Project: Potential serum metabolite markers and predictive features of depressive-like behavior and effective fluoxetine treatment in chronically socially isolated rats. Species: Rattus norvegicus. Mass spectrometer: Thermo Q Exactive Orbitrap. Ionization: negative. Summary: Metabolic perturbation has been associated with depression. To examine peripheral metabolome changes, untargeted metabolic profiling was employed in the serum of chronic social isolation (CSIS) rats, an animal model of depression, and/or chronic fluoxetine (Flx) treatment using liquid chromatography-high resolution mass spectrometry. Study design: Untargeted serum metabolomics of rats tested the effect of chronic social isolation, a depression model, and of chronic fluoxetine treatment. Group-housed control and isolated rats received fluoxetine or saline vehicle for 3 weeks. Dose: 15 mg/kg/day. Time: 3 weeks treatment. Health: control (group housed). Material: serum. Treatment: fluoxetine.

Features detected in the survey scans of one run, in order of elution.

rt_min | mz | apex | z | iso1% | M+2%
18.25 | 145.052 | 4.2e4 | - | - | -
18.25 | 197.023 | 1.5e4 | - | - | -
18.25 | 112.983 | 1.4e4 | - | - | -
18.25 | 128.054 | 1.0e4 | - | - | -
18.25 | 176.844 | 7.9e3 | - | - | -
18.36 | 274.152 | 2.8e4 | - | - | -
18.36 | 323.146 | 1.4e4 | - | - | -
18.42 | 116.908 | 2.4e5 | - | - | -
18.42 | 117.057 | 1.1e5 | - | - | -
18.42 | 82.946 | 2.2e4 | - | - | -
18.42 | 243.968 | 1.8e4 | - | - | -
18.42 | 89.042 | 1.7e4 | - | - | -
18.42 | 112.991 | 1.5e4 | - | - | -
18.42 | 368.950 | 1.1e4 | - | - | -
18.47 | 91.029 | 2.2e5 | - | - | -
18.47 | 171.103 | 1.4e4 | - | - | -
18.47 | 202.120 | 1.3e4 | - | - | -
18.58 | 103.953 | 1.0e4 | - | - | -
18.64 | 260.136 | 2.2e4 | - | - | -
18.64 | 269.025 | 1.7e4 | - | - | -
18.69 | 129.057 | 3.5e5 | - | - | -
18.69 | 75.009 | 3.2e5 | - | - | -
18.69 | 89.034 | 4.8e4 | - | - | -
18.69 | 292.986 | 1.5e4 | - | - | -
18.69 | 77.016 | 1.5e4 | - | - | -
18.69 | 95.026 | 1.2e4 | - | - | -
18.69 | 360.974 | 1.1e4 | - | - | -
18.69 | 132.871 | 9.2e3 | - | - | -
18.69 | 265.148 | 9.1e3 | - | - | -
18.75 | 273.157 | 1.8e4 | - | - | -
18.75 | 159.104 | 1.6e4 | - | - | -
18.75 | 180.879 | 1.5e4 | - | - | -
18.75 | 247.872 | 9.3e3 | - | - | -
18.75 | 190.950 | 9.2e3 | - | - | -
18.75 | 126.939 | 9.0e3 | - | - | -
18.75 | 405.000 | 8.2e3 | - | - | -
18.86 | 114.935 | 8.4e3 | - | - | -
18.86 | 125.874 | 7.9e3 | - | - | -
18.92 | 101.025 | 2.2e5 | - | - | -
18.92 | 136.864 | 1.6e5 | - | - | -
18.92 | 89.047 | 6.5e4 | - | - | -
18.97 | 232.131 | 8.7e3 | - | - | -
19.03 | 89.022 | 2.7e5 | - | - | -
19.03 | 337.013 | 1.0e4 | - | - | -
19.08 | 116.908 | 2.6e5 | - | - | -
19.08 | 77.015 | 1.3e4 | - | - | -
19.08 | 170.945 | 1.1e4 | - | - | -
19.13 | 89.048 | 5.4e4 | - | - | -
19.13 | 256.937 | 1.4e4 | - | - | -
19.19 | 120.902 | 7.7e4 | - | - | -
19.19 | 89.016 | 4.5e4 | - | - | -
19.19 | 273.157 | 1.3e4 | - | - | -
19.19 | 224.042 | 9.2e3 | - | - | -
19.19 | 199.027 | 7.9e3 | - | - | -
19.24 | 128.934 | 3.2e5 | - | - | -
19.24 | 128.037 | 1.0e5 | - | - | -
19.24 | 130.931 | 5.5e4 | - | - | -
19.24 | 94.926 | 2.2e4 | - | - | -
19.24 | 238.932 | 1.1e4 | - | - | -
19.24 | 300.962 | 1.0e4 | - | - | -
19.24 | 240.947 | 8.9e3 | - | - | -
19.30 | 115.041 | 1.0e5 | - | - | -
19.30 | 71.014 | 8.9e4 | - | - | -
19.30 | 129.021 | 2.3e4 | - | - | -
19.30 | 108.047 | 9.5e3 | - | - | -
19.30 | 394.890 | 8.2e3 | - | - | -
19.35 | 346.968 | 8.2e3 | - | - | -
19.41 | 118.905 | 2.5e5 | - | - | -
19.41 | 122.900 | 1.5e4 | - | - | -
19.41 | 163.909 | 1.4e4 | - | - | -
19.41 | 164.892 | 1.4e4 | - | - | -
19.41 | 230.126 | 9.8e3 | - | - | -
19.41 | 164.036 | 8.1e3 | - | - | -
19.46 | 160.843 | 3.5e5 | - | - | -
19.46 | 146.940 | 3.1e5 | - | - | -
19.46 | 101.025 | 2.1e5 | - | - | -
19.46 | 120.902 | 8.8e4 | - | - | -
19.46 | 89.034 | 3.5e4 | - | - | -
19.46 | 233.155 | 9.9e3 | - | - | -
19.46 | 214.880 | 9.3e3 | - | - | -
19.52 | 75.009 | 3.4e5 | - | - | -
19.57 | 61.988 | 4.6e5 | - | - | -
19.63 | 86.000 | 1.2e5 | - | - | -
19.68 | 61.988 | 4.8e5 | - | - | -
19.68 | 129.057 | 3.6e5 | - | - | -
19.68 | 118.905 | 2.2e5 | - | - | -
19.68 | 131.073 | 1.1e5 | - | - | -
19.68 | 145.052 | 4.4e4 | - | - | -
19.68 | 89.014 | 3.5e4 | - | - | -
19.68 | 115.016 | 2.4e4 | - | - | -
19.68 | 143.072 | 2.3e4 | - | - | -
19.68 | 77.016 | 1.3e4 | - | - | -
19.74 | 89.042 | 1.4e4 | - | - | -
19.74 | 118.060 | 9.3e3 | - | - | -
19.85 | 61.988 | 4.5e5 | - | - | -
19.85 | 75.009 | 3.0e5 | - | - | -
19.85 | 71.014 | 7.2e4 | - | - | -
19.90 | 91.029 | 2.2e5 | - | - | -
19.90 | 89.004 | 3.6e4 | - | - | -
19.90 | 89.043 | 1.7e4 | - | - | -
19.90 | 87.021 | 8.3e3 | - | - | -
19.96 | 89.033 | 4.0e4 | - | - | -
19.96 | 398.983 | 1.2e4 | - | - | -
20.01 | 286.970 | 4.3e4 | - | - | -
20.01 | 149.025 | 1.4e4 | - | - | -
20.01 | 174.947 | 1.3e4 | - | - | -
20.01 | 159.031 | 8.5e3 | - | - | -
20.07 | 242.944 | 7.8e4 | - | - | -
20.07 | 320.886 | 4.9e4 | - | - | -
20.07 | 89.034 | 4.6e4 | - | - | -
20.07 | 263.008 | 4.0e4 | - | - | -
20.07 | 348.940 | 3.9e4 | - | - | -
20.07 | 191.947 | 2.7e4 | - | - | -
20.07 | 174.965 | 2.7e4 | - | - | -
20.07 | 87.008 | 2.3e4 | - | - | -
20.07 | 416.928 | 2.1e4 | - | - | -
20.07 | 460.954 | 1.7e4 | - | - | -
20.07 | 478.898 | 1.0e4 | - | - | -
20.07 | 232.998 | 8.5e3 | - | - | -
20.07 | 221.993 | 8.2e3 | - | - | -
20.07 | 546.885 | 8.1e3 | - | - | -
20.07 | 448.864 | 8.1e3 | - | - | -
20.12 | 304.914 | 1.0e5 | 1 | 6 | 9
20.12 | 174.949 | 3.4e4 | - | - | -
20.12 | 372.901 | 1.8e4 | - | - | -
20.12 | 166.925 | 1.8e4 | - | - | -
20.12 | 130.876 | 1.2e4 | - | - | -
20.12 | 124.887 | 9.1e3 | - | - | -
20.12 | 440.889 | 8.8e3 | - | - | -
20.12 | 174.866 | 8.7e3 | - | - | -
20.17 | 146.962 | 4.1e5 | 1 | 2 | -
20.17 | 218.983 | 2.5e5 | 1 | 6 | -
20.17 | 118.967 | 9.9e4 | - | - | -
20.17 | 178.950 | 9.7e4 | - | - | -
20.17 | 71.014 | 7.6e4 | - | - | -
20.17 | 130.967 | 1.7e4 | - | - | -
20.17 | 354.957 | 1.7e4 | - | - | -
20.17 | 318.907 | 1.6e4 | - | - | -
20.17 | 182.947 | 1.2e4 | - | - | -
20.17 | 193.878 | 1.1e4 | - | - | -
20.17 | 237.904 | 1.0e4 | - | - | -
20.17 | 150.955 | 1.0e4 | - | - | -
20.17 | 318.929 | 9.4e3 | - | - | -
20.17 | 116.045 | 8.5e3 | - | - | -
20.23 | 86.000 | 1.3e5 | - | - | -
20.23 | 188.973 | 8.8e4 | 1 | 6 | -
20.23 | 164.928 | 4.4e4 | - | - | -
20.23 | 392.966 | 1.9e4 | - | - | -
20.23 | 208.954 | 1.8e4 | - | - | -
20.23 | 388.874 | 1.1e4 | - | - | -
20.23 | 141.057 | 8.9e3 | - | - | -
20.23 | 130.959 | 8.2e3 | - | - | -
20.34 | 330.996 | 2.7e4 | - | - | -
20.34 | 386.894 | 9.5e3 | - | - | -
20.34 | 176.844 | 8.2e3 | - | - | -
20.39 | 310.931 | 1.4e4 | - | - | -
20.45 | 129.057 | 3.5e5 | - | - | -
20.45 | 89.003 | 7.0e4 | - | - | -
20.45 | 128.046 | 2.3e4 | - | - | -
20.45 | 94.040 | 9.9e3 | - | - | -
20.50 | 235.973 | 1.4e4 | - | - | -
20.56 | 86.000 | 1.3e5 | - | - | -
20.61 | 116.908 | 2.4e5 | - | - | -
20.61 | 118.905 | 2.4e5 | - | - | -
20.61 | 73.971 | 9.4e4 | - | - | -
20.61 | 129.021 | 2.6e4 | - | - | -
20.61 | 89.041 | 1.4e4 | - | - | -
20.61 | 80.917 | 1.1e4 | - | - | -
20.61 | 186.046 | 9.3e3 | - | - | -
20.61 | 247.872 | 9.2e3 | - | - | -
20.61 | 134.037 | 8.0e3 | - | - | -
20.67 | 160.843 | 4.3e5 | - | - | -
20.67 | 94.005 | 1.1e4 | - | - | -
20.67 | 265.148 | 8.7e3 | - | - | -
20.67 | 218.892 | 8.4e3 | - | - | -
20.78 | 146.940 | 2.9e5 | - | - | -
20.78 | 121.006 | 1.0e4 | - | - | -
20.78 | 202.042 | 9.4e3 | - | - | -
20.83 | 78.919 | 8.9e3 | - | - | -
20.83 | 94.982 | 7.9e3 | - | - | -
20.89 | 360.974 | 7.9e3 | - | - | -
20.94 | 89.016 | 4.0e4 | - | - | -
20.94 | 89.033 | 3.2e4 | - | - | -
21.00 | 75.009 | 3.2e5 | - | - | -
21.00 | 89.036 | 3.0e4 | - | - | -
21.05 | 89.003 | 6.5e4 | - | - | -
21.05 | 89.048 | 3.6e4 | - | - | -
21.05 | 165.057 | 8.7e3 | - | - | -
21.05 | 160.840 | 8.1e3 | - | - | -
21.05 | 245.875 | 7.9e3 | - | - | -
21.11 | 129.021 | 2.6e4 | - | - | -
21.11 | 158.016 | 1.2e4 | - | - | -
21.16 | 160.843 | 4.5e5 | - | - | -
21.16 | 77.016 | 1.6e4 | - | - | -
21.16 | 121.072 | 1.4e4 | - | - | -
21.16 | 112.983 | 1.3e4 | - | - | -
21.16 | 122.034 | 1.2e4 | - | - | -
21.16 | 157.088 | 1.2e4 | - | - | -
21.22 | 146.940 | 2.9e5 | - | - | -
21.22 | 89.047 | 6.2e4 | - | - | -
21.22 | 170.834 | 4.6e4 | - | - | -
21.22 | 187.043 | 2.6e4 | - | - | -
21.22 | 168.837 | 2.4e4 | - | - | -
21.22 | 172.831 | 1.9e4 | - | - | -
21.22 | 178.816 | 9.3e3 | - | - | -
21.22 | 153.032 | 8.2e3 | - | - | -
21.27 | 68.996 | 1.2e4 | - | - | -
21.27 | 88.989 | 8.0e3 | - | - | -
21.33 | 89.016 | 5.2e4 | - | - | -
21.33 | 89.036 | 3.8e4 | - | - | -
21.33 | 89.041 | 7.9e3 | - | - | -
21.49 | 129.057 | 3.4e5 | - | - | -
21.49 | 75.009 | 3.2e5 | - | - | -
21.54 | 126.937 | 4.5e5 | - | - | -
21.54 | 118.905 | 2.3e5 | - | - | -
21.54 | 101.025 | 1.7e5 | - | - | -
21.60 | 292.987 | 1.6e4 | - | - | -
21.71 | 116.908 | 2.4e5 | - | - | -
21.71 | 127.941 | 1.4e4 | - | - | -
21.71 | 337.013 | 9.9e3 | - | - | -
21.71 | 121.006 | 8.6e3 | - | - | -
21.76 | 61.988 | 4.8e5 | - | - | -
21.76 | 89.034 | 3.5e4 | - | - | -
21.76 | 138.861 | 2.9e4 | - | - | -
21.76 | 238.950 | 1.4e4 | - | - | -
21.76 | 163.041 | 9.2e3 | - | - | -
21.76 | 119.026 | 8.2e3 | - | - | -
21.82 | 160.843 | 4.4e5 | - | - | -
21.93 | 77.016 | 1.3e4 | - | - | -
21.98 | 89.003 | 7.1e4 | - | - | -
22.04 | 116.908 | 2.6e5 | - | - | -
22.04 | 101.025 | 1.4e5 | - | - | -
22.04 | 89.016 | 4.6e4 | - | - | -
22.15 | 89.016 | 4.1e4 | - | - | -
22.26 | 89.022 | 2.4e5 | - | - | -
22.26 | 258.937 | 1.5e4 | - | - | -
22.26 | 112.983 | 1.1e4 | - | - | -
22.26 | 160.940 | 9.4e3 | - | - | -
22.31 | 192.929 | 3.9e5 | 1 | 4 | 39
22.31 | 146.925 | 1.7e5 | 1 | 3 | 42
22.31 | 101.025 | 1.6e5 | - | - | -
22.31 | 90.934 | 1.1e5 | - | - | -
22.31 | 92.930 | 3.5e4 | - | - | -
22.31 | 102.935 | 2.0e4 | - | - | -
22.31 | 196.923 | 2.0e4 | - | - | -
22.31 | 148.940 | 1.9e4 | - | - | -
22.31 | 89.926 | 1.1e4 | - | - | -
22.31 | 150.917 | 1.1e4 | - | - | -
22.31 | 236.955 | 1.1e4 | - | - | -
22.31 | 234.976 | 8.5e3 | - | - | -
22.31 | 198.922 | 8.3e3 | - | - | -
22.37 | 89.034 | 4.4e4 | - | - | -
22.37 | 190.950 | 4.2e4 | - | - | -
22.37 | 338.859 | 1.7e4 | - | - | -
22.37 | 260.916 | 1.7e4 | - | - | -
22.37 | 192.946 | 1.6e4 | - | - | -
22.37 | 206.945 | 1.6e4 | - | - | -
22.37 | 336.880 | 1.3e4 | - | - | -
22.37 | 302.963 | 9.0e3 | - | - | -
22.42 | 89.002 | 5.4e4 | - | - | -
22.42 | 185.083 | 8.3e3 | - | - | -
22.48 | 86.025 | 7.9e3 | - | - | -
22.53 | 121.031 | 1.0e5 | - | - | -
22.59 | 118.905 | 2.5e5 | - | - | -
22.59 | 120.902 | 8.4e4 | - | - | -
22.59 | 89.047 | 6.3e4 | - | - | -
22.59 | 160.898 | 3.5e4 | - | - | -
22.59 | 129.021 | 2.2e4 | - | - | -
22.59 | 252.809 | 7.9e3 | - | - | -
22.65 | 126.937 | 4.5e5 | - | - | -
22.65 | 134.866 | 3.8e5 | - | - | -
22.65 | 101.025 | 1.7e5 | 1 | 5 | -
22.65 | 193.927 | 1.9e4 | - | - | -
22.65 | 149.938 | 1.3e4 | - | - | -
22.65 | 180.924 | 9.4e3 | - | - | -
22.65 | 163.874 | 9.3e3 | - | - | -
22.70 | 214.898 | 9.1e4 | - | - | -
22.70 | 216.894 | 5.6e4 | - | - | -
22.70 | 124.042 | 1.3e4 | - | - | -
22.70 | 190.919 | 1.3e4 | - | - | -
22.70 | 161.027 | 8.7e3 | - | - | -
22.70 | 205.036 | 8.0e3 | - | - | -
22.70 | 94.006 | 7.8e3 | - | - | -
22.76 | 89.048 | 5.1e4 | - | - | -
22.76 | 394.890 | 8.4e3 | - | - | -
22.76 | 212.882 | 8.0e3 | - | - | -
22.81 | 178.921 | 3.1e5 | 1 | 4 | -
22.81 | 126.882 | 1.8e5 | - | - | -
22.81 | 144.960 | 1.6e5 | - | - | -
22.81 | 170.872 | 1.2e5 | - | - | -
22.81 | 128.879 | 1.2e5 | - | - | -
22.81 | 159.880 | 8.3e4 | - | - | -
22.81 | 214.881 | 5.6e4 | - | - | -
22.81 | 241.916 | 5.6e4 | - | - | -
22.81 | 141.914 | 4.6e4 | - | - | -
22.81 | 141.869 | 4.2e4 | - | - | -
22.81 | 143.866 | 2.9e4 | - | - | -
22.81 | 125.874 | 2.4e4 | - | - | -
22.81 | 122.895 | 2.4e4 | - | - | -
22.81 | 100.954 | 2.3e4 | - | - | -
22.81 | 129.961 | 2.3e4 | - | - | -
22.81 | 143.911 | 1.9e4 | - | - | -
22.81 | 176.926 | 1.9e4 | - | - | -
22.81 | 278.981 | 1.6e4 | - | - | -
22.81 | 146.934 | 1.3e4 | - | - | -
22.81 | 251.945 | 1.2e4 | - | - | -
22.81 | 116.966 | 1.1e4 | - | - | -
22.81 | 168.876 | 9.7e3 | - | - | -
22.81 | 248.887 | 8.9e3 | - | - | -
22.81 | 186.024 | 8.6e3 | - | - | -
22.81 | 190.859 | 7.8e3 | - | - | -
22.87 | 75.009 | 3.2e5 | - | - | -
22.87 | 188.950 | 2.3e5 | - | - | -
22.87 | 197.890 | 1.1e5 | - | - | -
22.87 | 172.869 | 8.6e4 | - | - | -
22.87 | 144.944 | 8.6e4 | - | - | -
22.87 | 123.948 | 7.7e4 | - | - | -
22.87 | 199.888 | 3.7e4 | - | - | -
22.87 | 136.911 | 3.5e4 | - | - | -
22.87 | 160.955 | 3.0e4 | - | - | -
22.87 | 205.940 | 2.9e4 | - | - | -
22.87 | 147.940 | 2.8e4 | - | - | -
22.87 | 191.856 | 2.3e4 | - | - | -
22.87 | 206.973 | 2.1e4 | - | - | -
22.87 | 243.913 | 1.8e4 | - | - | -
22.87 | 174.866 | 1.6e4 | - | - | -
22.87 | 350.874 | 1.5e4 | - | - | -
22.87 | 186.955 | 1.4e4 | - | - | -
22.87 | 123.903 | 1.3e4 | - | - | -
22.87 | 105.937 | 1.2e4 | - | - | -
22.87 | 472.833 | 1.2e4 | - | - | -
22.87 | 124.892 | 1.0e4 | - | - | -
22.87 | 330.807 | 1.0e4 | - | - | -
22.87 | 94.040 | 8.9e3 | - | - | -
22.92 | 102.950 | 3.1e5 | 1 | 3 | -
22.92 | 188.934 | 1.9e5 | 1 | 5 | 13
22.92 | 336.859 | 1.6e5 | 1 | 9 | -
22.92 | 180.900 | 9.0e4 | - | - | -
22.92 | 334.879 | 6.3e4 | 1 | 16 | -
22.92 | 207.919 | 4.6e4 | - | - | -
22.92 | 386.841 | 4.3e4 | - | - | -
22.92 | 224.909 | 3.7e4 | - | - | -
22.92 | 340.835 | 2.9e4 | - | - | -
22.92 | 324.850 | 2.8e4 | - | - | -
22.92 | 334.863 | 2.5e4 | - | - | -
22.92 | 402.867 | 2.3e4 | - | - | -
22.92 | 326.830 | 2.2e4 | - | - | -
22.92 | 103.921 | 2.2e4 | - | - | -
22.92 | 320.886 | 1.8e4 | - | - | -
22.92 | 332.900 | 1.7e4 | - | - | -
22.92 | 98.908 | 1.6e4 | - | - | -
22.92 | 254.806 | 1.6e4 | - | - | -
22.92 | 408.822 | 1.5e4 | - | - | -
22.92 | 482.789 | 1.5e4 | - | - | -
22.92 | 376.812 | 1.4e4 | - | - | -
22.92 | 87.926 | 1.4e4 | - | - | -
22.92 | 470.854 | 1.4e4 | - | - | -
22.92 | 106.945 | 1.4e4 | - | - | -
22.92 | 430.867 | 1.3e4 | - | - | -
22.92 | 104.929 | 1.3e4 | - | - | -
22.92 | 268.935 | 1.2e4 | - | - | -
22.92 | 328.827 | 1.1e4 | - | - | -
22.92 | 486.766 | 1.1e4 | - | - | -
22.92 | 124.887 | 1.0e4 | - | - | -
22.92 | 191.960 | 8.9e3 | - | - | -
22.92 | 332.884 | 8.5e3 | - | - | -
22.92 | 118.945 | 8.1e3 | - | - | -
22.98 | 204.945 | 8.3e4 | - | - | -
22.98 | 258.916 | 6.9e4 | - | - | -
22.98 | 234.955 | 3.3e4 | - | - | -
22.98 | 232.976 | 3.2e4 | - | - | -
22.98 | 240.911 | 2.8e4 | - | - | -
22.98 | 182.897 | 2.6e4 | - | - | -
22.98 | 190.922 | 2.2e4 | - | - | -
22.98 | 190.920 | 2.2e4 | - | - | -
22.98 | 404.846 | 1.9e4 | - | - | -
22.98 | 216.877 | 1.8e4 | - | - | -
22.98 | 326.903 | 1.7e4 | - | - | -
22.98 | 308.863 | 1.7e4 | - | - | -
22.98 | 480.810 | 1.6e4 | - | - | -
22.98 | 89.049 | 1.5e4 | - | - | -
22.98 | 127.871 | 1.4e4 | - | - | -
22.98 | 138.908 | 1.2e4 | - | - | -
22.98 | 92.921 | 1.0e4 | - | - | -
22.98 | 142.965 | 1.0e4 | - | - | -
22.98 | 195.895 | 8.4e3 | - | - | -
22.98 | 103.043 | 7.8e3 | - | - | -
23.03 | 191.929 | 4.3e4 | - | - | -
23.03 | 153.901 | 3.0e4 | - | - | -
23.03 | 130.876 | 1.8e4 | - | - | -
23.03 | 224.926 | 1.4e4 | - | - | -
23.03 | 210.868 | 1.4e4 | - | - | -
23.03 | 400.887 | 1.4e4 | - | - | -
23.03 | 193.878 | 1.3e4 | - | - | -
23.03 | 189.954 | 9.1e3 | - | - | -
23.03 | 186.898 | 9.1e3 | - | - | -
23.03 | 159.888 | 8.2e3 | - | - | -
23.03 | 256.955 | 8.2e3 | - | - | -
23.03 | 186.924 | 8.1e3 | - | - | -
23.03 | 178.905 | 8.0e3 | - | - | -
